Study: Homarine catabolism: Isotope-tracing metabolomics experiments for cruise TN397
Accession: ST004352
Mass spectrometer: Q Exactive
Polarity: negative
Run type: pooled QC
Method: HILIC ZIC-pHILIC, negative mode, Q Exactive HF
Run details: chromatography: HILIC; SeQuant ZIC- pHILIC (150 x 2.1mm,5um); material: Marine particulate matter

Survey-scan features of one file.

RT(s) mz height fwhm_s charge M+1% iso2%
267 249.098 7.5e4 35 - - -
267 235.953 5.9e4 41 - - -
267 227.201 5.5e4 10 - - -
268 116.933 6.3e4 13 - - -
268 215.009 4.7e4 9 - - -
268 248.900 4.3e4 9 - - -
268 244.130 4.1e4 9 - - -
270 238.128 6.9e4 37 - - -
270 473.283 6.3e4 8 - - -
270 199.170 6.2e4 10 - - -
271 125.071 7.4e4 13 - - -
271 112.014 5.2e4 23 - - -
272 98.966 3.0e5 124 - - -
272 131.043 7.5e4 38 - - -
273 96.056 3.8e5 70 - - -
273 213.089 1.2e5 30 - - -
273 140.046 1.1e5 21 - - -
273 174.067 9.7e4 26 - - -
273 150.030 6.7e4 20 - - -
273 152.082 6.7e4 16 - - -
273 179.057 6.5e4 19 - - -
273 103.029 5.0e4 7 - - -
273 191.057 4.6e4 6 - - -
273 107.060 4.1e4 16 - - -
273 88.039 4.1e4 11 - - -
274 98.024 2.6e5 15 - - -
274 80.024 1.0e5 21 - - -
274 121.059 9.2e4 42 - - -
274 155.035 8.4e4 29 - - -
274 239.106 8.3e4 45 - - -
274 83.043 7.9e4 30 - - -
274 147.030 7.7e4 34 - - -
274 196.062 7.7e4 7 - - -
274 126.030 7.5e4 29 - - -
274 182.046 6.2e4 10 - - -
274 230.105 6.0e4 30 - - -
274 176.093 5.6e4 17 - - -
274 116.034 5.4e4 26 - - -
274 100.003 5.0e4 11 - - -
275 109.941 6.1e4 34 - - -
275 239.113 4.2e4 28 - - -
276 187.073 7.8e4 38 - - -
276 189.089 5.6e4 30 - - -
277 78.966 5.7e4 10 - - -
277 119.048 5.1e4 9 - - -
277 80.011 4.2e4 9 - - -
277 205.072 4.1e4 6 - - -
278 203.093 7.7e4 39 - - -
278 96.044 6.1e4 7 - - -
278 139.062 5.8e4 16 - - -
278 124.042 4.4e4 25 - - -
280 117.091 6.6e4 39 - - -
280 221.154 5.8e4 24 - - -
281 123.067 2.1e5 16 - - -
281 107.037 1.9e5 33 - - -
281 135.055 1.5e5 12 - - -
281 122.071 1.3e5 58 - - -
281 184.062 1.3e5 12 - - -
281 99.055 9.5e4 20 - - -
281 210.078 9.0e4 34 - - -
281 228.089 8.7e4 34 - - -
281 134.054 6.7e4 27 - - -
281 110.071 6.6e4 38 - - -
281 100.003 6.4e4 54 - - -
281 193.073 6.1e4 17 - - -
281 243.100 6.0e4 26 - - -
281 229.084 5.4e4 12 - - -
281 132.019 5.0e4 22 - - -
281 93.020 5.0e4 18 - - -
281 215.009 4.8e4 6 - - -
281 172.051 4.5e4 8 - - -
281 172.070 4.2e4 4 - - -
282 84.019 2.1e5 30 - - -
282 151.062 1.2e5 26 - - -
282 94.040 1.2e5 18 - - -
282 191.057 7.0e4 9 - - -
283 135.055 1.2e5 9 - - -
283 204.089 9.3e4 53 - - -
283 146.046 9.0e4 41 - - -
283 176.057 6.5e4 38 - - -
283 227.105 6.0e4 26 - - -
284 164.071 4.4e5 21 - - -
284 218.104 5.5e4 9 - - -
285 61.036 1.2e5 57 - - -
285 214.081 8.0e4 13 - - -
285 85.003 6.2e4 10 - - -
285 116.933 5.7e4 24 - - -
285 141.066 4.3e4 16 - - -
286 128.034 7.2e4 38 - - -
286 93.019 5.1e4 7 - - -
287 103.039 4.4e4 14 - - -
288 112.051 1.3e5 11 - - -
288 84.027 1.3e5 14 - - -
288 139.050 7.7e4 27 - - -
288 154.061 7.3e4 17 - - -
288 112.039 7.0e4 35 - - -
288 164.065 5.8e4 11 - - -
288 149.054 5.4e4 9 - - -
289 213.073 9.7e4 18 - - -
289 201.089 6.8e4 18 - - -
290 249.178 6.2e4 21 - - -
291 129.055 4.9e4 10 - - -
292 119.048 4.6e4 12 - - -
292 61.027 1.1e5 27 - - -
293 172.121 7.1e4 14 - - -
293 61.043 6.2e4 5 - - -
293 114.055 5.1e4 11 - - -
294 196.062 8.6e4 8 - - -
294 139.937 7.5e4 22 - - -
294 123.998 4.2e4 11 - - -
294 137.082 4.0e4 5 - - -
295 162.078 2.1e5 22 - - -
295 248.766 1.0e5 11 - - -
295 218.104 7.3e4 13 - - -
295 178.062 6.9e4 28 - - -
295 201.089 6.8e4 13 - - -
295 176.093 6.1e4 7 - - -
295 97.051 4.7e4 18 - - -
296 151.050 6.1e4 14 - - -
297 78.918 6.5e4 33 - - -
297 473.283 4.7e4 5 - - -
297 97.003 4.3e4 6 - - -
298 76.003 1.2e5 8 - - -
298 93.045 7.9e4 12 - - -
298 211.073 7.8e4 5 - - -
298 115.050 7.6e4 5 - - -
298 91.039 6.7e4 37 - - -
299 61.027 1.4e5 46 - - -
299 112.014 8.8e4 32 - - -
299 96.044 7.7e4 14 - - -
299 96.019 7.1e4 34 - - -
299 123.030 4.2e4 8 - - -
300 93.019 1.3e5 5 - - -
300 68.024 9.8e4 59 - - -
300 157.007 8.0e4 5 - - -
300 94.003 7.0e4 11 - - -
300 122.024 6.3e4 11 - - -
300 115.006 5.1e4 10 - - -
300 180.077 4.8e4 5 - - -
300 126.904 4.2e4 6 - - -
301 88.039 4.5e4 5 - - -
302 82.960 9.8e4 37 - - -
302 128.009 8.0e4 7 - - -
302 228.069 4.9e4 13 - - -
303 211.912 7.0e4 5 - - -
303 77.968 4.6e4 5 - - -
303 159.077 4.4e4 11 - - -
303 114.935 1.3e5 154 - - -
303 266.090 1.1e5 18 - - -
303 227.202 6.7e4 7 - - -
303 83.035 5.8e4 12 - - -
303 193.073 4.4e4 10 - - -
304 112.998 1.8e5 27 - - -
305 61.027 8.0e4 5 - - -
305 221.154 5.8e4 13 - - -
307 137.940 4.3e5 302 - - -
307 210.059 2.3e5 22 - - -
307 141.001 1.1e5 26 - - -
307 135.970 9.0e4 108 - - -
308 199.170 6.6e4 47 - - -
308 239.140 6.4e4 60 - - -
308 171.138 6.0e4 22 - - -
308 228.070 6.0e4 5 - - -
308 78.966 5.5e4 13 - - -
309 157.007 4.2e4 6 - - -
310 135.043 5.4e4 11 - - -
311 124.050 4.7e5 5 - - -
311 136.059 7.5e4 29 - - -
312 148.051 4.8e5 12 - - -
312 150.066 4.7e5 18 - - -
312 157.051 4.3e5 11 - - -
312 138.066 3.1e5 18 - - -
312 175.062 2.5e5 5 - - -
312 146.071 2.3e5 11 - - -
312 134.071 2.3e5 11 - - -
312 144.056 2.2e5 14 - - -
312 104.024 1.8e5 18 - - -
312 123.066 1.7e5 5 - - -
312 146.035 1.5e5 5 - - -
312 142.040 1.4e5 5 - - -
312 216.089 1.3e5 6 - - -
312 187.062 1.3e5 8 - - -
312 191.093 1.2e5 7 - - -
312 117.020 1.1e5 19 - - -
312 203.093 9.4e4 13 - - -
312 143.035 8.7e4 18 - - -
312 117.045 8.5e4 58 - - -
312 164.046 8.4e4 49 - - -
312 169.051 7.9e4 14 - - -
312 243.100 7.7e4 23 - - -
312 191.057 7.5e4 10 - - -
312 188.057 7.1e4 22 - - -
313 108.019 2.5e5 5 - - -
313 189.078 1.8e5 11 - - -
313 161.082 1.8e5 5 - - -
313 160.051 1.8e5 4 - - -
313 107.037 1.6e5 5 - - -
313 184.062 1.5e5 5 - - -
313 190.073 1.4e5 5 - - -
313 213.089 1.2e5 4 - - -
313 119.024 1.2e5 5 - - -
313 199.073 1.1e5 14 - - -
313 115.029 1.0e5 16 - - -
313 137.046 9.9e4 37 - - -
313 146.046 9.0e4 15 - - -
313 201.089 7.6e4 12 - - -
313 116.034 7.1e4 17 - - -
313 187.073 6.3e4 10 - - -
313 102.055 2.0e5 21 - - -
313 101.023 1.2e5 69 - - -
313 73.016 1.1e5 27 - - -
313 211.073 6.2e4 5 - - -
313 200.057 6.2e4 7 - - -
313 99.008 4.5e4 9 - - -
314 115.006 5.7e4 12 - - -
314 128.034 5.6e4 13 - - -
314 311.169 5.0e4 11 - - -
316 149.054 5.2e4 8 - - -
317 162.078 2.1e5 12 - - -
317 213.089 1.2e5 13 - - -
317 135.050 1.1e5 33 - - -
317 138.019 9.4e4 165 - - -
317 150.030 8.6e4 18 - - -
317 74.990 7.4e4 13 - - -
317 171.138 6.9e4 4 - - -
317 205.072 6.5e4 10 - - -
317 221.154 5.8e4 8 - - -
318 76.987 3.8e5 14 - - -
318 96.044 6.1e4 22 - - -
318 66.017 5.6e4 11 - - -
319 193.073 4.0e4 6 - - -
320 67.029 3.0e5 21 - - -
320 65.997 2.9e5 18 - - -
320 85.028 2.8e5 207 - - -
320 69.008 2.7e5 18 - - -
320 94.003 1.1e5 15 - - -
320 93.028 9.7e4 24 - - -
320 140.046 9.5e4 18 - - -
320 176.082 8.9e4 14 - - -
320 80.024 8.6e4 13 - - -
320 115.050 8.5e4 40 - - -
320 207.066 8.2e4 14 - - -
320 147.030 7.8e4 17 - - -
320 137.054 6.8e4 22 - - -
320 129.055 6.8e4 26 - - -
320 83.043 6.6e4 33 - - -
320 105.983 5.1e4 9 - - -
321 226.938 4.6e4 31 - - -
322 79.956 1.3e5 38 - - -
322 94.931 5.5e4 17 - - -
323 176.094 5.4e4 11 - - -
323 248.900 4.5e4 16 - - -
323 106.097 4.3e4 9 - - -
323 95.027 4.1e4 5 - - -
324 96.056 3.9e5 19 - - -
324 121.040 2.8e5 7 - - -
324 116.024 2.6e5 9 - - -
324 89.013 2.1e5 18 - - -
324 198.078 2.1e5 18 - - -
324 152.046 1.5e5 19 - - -
324 166.061 7.4e4 7 - - -
324 179.057 7.1e4 10 - - -
324 176.057 6.8e4 8 - - -
324 99.055 5.0e4 30 - - -
324 155.035 8.1e4 7 - - -
325 61.002 2.3e5 5 - - -
326 108.045 6.6e4 17 - - -
326 125.071 6.0e4 18 - - -
326 228.070 5.1e4 14 - - -
326 63.991 4.1e4 8 - - -
327 152.001 1.3e5 62 - - -
327 249.044 4.4e4 7 - - -
328 93.033 3.0e5 91 - - -
328 116.933 6.9e4 23 - - -
328 238.127 4.5e4 5 - - -
328 110.071 4.2e4 6 - - -
329 95.979 5.2e5 95 - - -
329 249.178 5.9e4 21 - - -
329 115.006 5.9e4 5 - - -
329 239.113 4.5e4 80 - - -
330 235.121 9.8e4 143 - - -
330 140.985 8.9e4 36 - - -
330 235.953 5.8e4 14 - - -
332 171.138 6.7e4 14 - - -
333 78.918 7.1e4 21 - - -
334 122.035 3.2e5 11 - - -
334 109.941 6.6e4 7 - - -
335 158.071 8.6e4 10 - - -
335 117.019 7.3e4 16 - - -
335 199.073 5.9e4 6 - - -
337 123.019 9.0e4 11 - - -
337 188.057 6.6e4 14 - - -
337 77.968 6.3e4 27 - - -
337 169.051 6.1e4 10 - - -
337 151.050 5.5e4 16 - - -
338 61.036 1.1e5 33 - - -
338 211.073 4.5e4 10 - - -
339 61.027 1.1e5 11 - - -
339 227.202 5.9e4 22 - - -
340 121.059 6.6e4 19 - - -
341 146.046 7.8e4 21 - - -
341 228.089 6.9e4 24 - - -
341 78.966 5.0e4 11 - - -
343 96.976 3.7e5 127 - - -
343 82.960 5.7e4 14 - - -
344 124.050 3.3e5 7 - - -
344 61.002 2.2e5 3 - - -
344 88.003 8.5e4 104 - - -
344 214.081 7.3e4 16 - - -
345 61.027 8.3e4 6 - - -
345 125.071 4.9e4 26 - - -
347 235.953 7.6e4 10 - - -
347 249.177 5.6e4 8 - - -
347 211.912 5.4e4 12 - - -
347 94.931 4.9e4 10 - - -
348 95.979 5.0e5 16 - - -
349 172.957 2.3e5 60 - - -
349 61.009 5.2e4 7 - - -
349 222.970 4.1e4 5 - - -
349 215.093 4.1e4 22 - - -
350 189.078 1.9e5 5 - - -
350 117.020 1.3e5 5 - - -
350 173.046 1.1e5 7 - - -
350 143.035 7.8e4 14 - - -
350 201.078 7.1e4 21 - - -
350 187.073 7.0e4 15 - - -
350 117.045 6.8e4 17 - - -
350 96.044 6.6e4 16 - - -
350 80.024 6.5e4 19 - - -
350 116.933 5.3e4 24 - - -
350 115.006 4.5e4 17 - - -
351 61.017 4.9e5 11 - - -
351 135.055 1.4e5 11 - - -
351 61.027 1.1e5 20 - - -
351 61.004 8.6e4 15 - - -
351 213.089 8.5e4 18 - - -
351 196.062 7.7e4 59 - - -
351 112.039 6.7e4 11 - - -
351 117.091 6.5e4 59 - - -
351 137.071 5.2e4 21 - - -
351 189.089 4.6e4 5 - - -
355 61.001 2.2e5 10 - - -
355 112.051 1.0e5 8 - - -
355 101.034 7.4e4 50 - - -
355 126.030 5.3e4 6 - - -
355 97.003 4.7e4 13 - - -
356 176.057 4.6e4 17 - - -
357 76.003 9.8e4 18 - - -
360 239.140 7.3e4 48 - - -
360 82.960 6.7e4 37 - - -
360 93.000 5.2e4 27 - - -
360 227.202 4.2e4 9 - - -
361 87.044 4.8e5 36 - - -
361 137.940 3.7e5 91 - - -
361 152.038 9.6e4 13 - - -
361 154.946 7.9e4 39 - - -
362 78.966 5.6e4 46 - - -
362 222.969 4.1e4 8 - - -
363 131.043 5.4e4 25 - - -
363 473.283 5.3e4 10 - - -
363 243.100 4.0e4 13 - - -
364 122.035 4.8e5 5 - - -
364 76.987 3.7e5 5 - - -
364 89.013 2.6e5 9 - - -
364 184.062 1.2e5 5 - - -
364 201.089 9.3e4 7 - - -
364 213.089 9.1e4 9 - - -
364 142.040 9.0e4 12 - - -
364 174.067 8.0e4 15 - - -
364 158.071 7.1e4 18 - - -
364 134.059 6.7e4 10 - - -
364 210.078 6.6e4 6 - - -
364 178.062 6.2e4 9 - - -
364 228.089 5.0e4 6 - - -
364 143.035 4.8e4 14 - - -
364 179.057 4.8e4 5 - - -
365 146.054 7.6e4 20 - - -
365 199.073 5.3e4 5 - - -
366 110.071 4.7e4 6 - - -
366 159.077 9.6e4 28 - - -
367 61.037 8.2e4 15 - - -
368 61.027 1.0e5 38 - - -
368 248.767 4.3e4 6 - - -
369 91.039 4.7e5 15 - - -
369 238.128 6.7e4 62 - - -
369 215.009 5.7e4 24 - - -
369 139.061 5.5e4 22 - - -
371 228.089 4.6e4 5 - - -
372 221.154 5.6e4 29 - - -
374 157.011 4.3e4 7 - - -
375 136.039 2.4e5 20 - - -
375 61.002 1.8e5 4 - - -
375 196.062 4.5e4 11 - - -
376 124.054 4.4e4 11 - - -
377 95.068 5.7e4 19 - - -
378 107.024 4.8e5 7 - - -
378 150.066 4.6e5 9 - - -
378 108.056 3.9e5 5 - - -
378 108.019 3.8e5 5 - - -
378 65.997 3.8e5 6 - - -
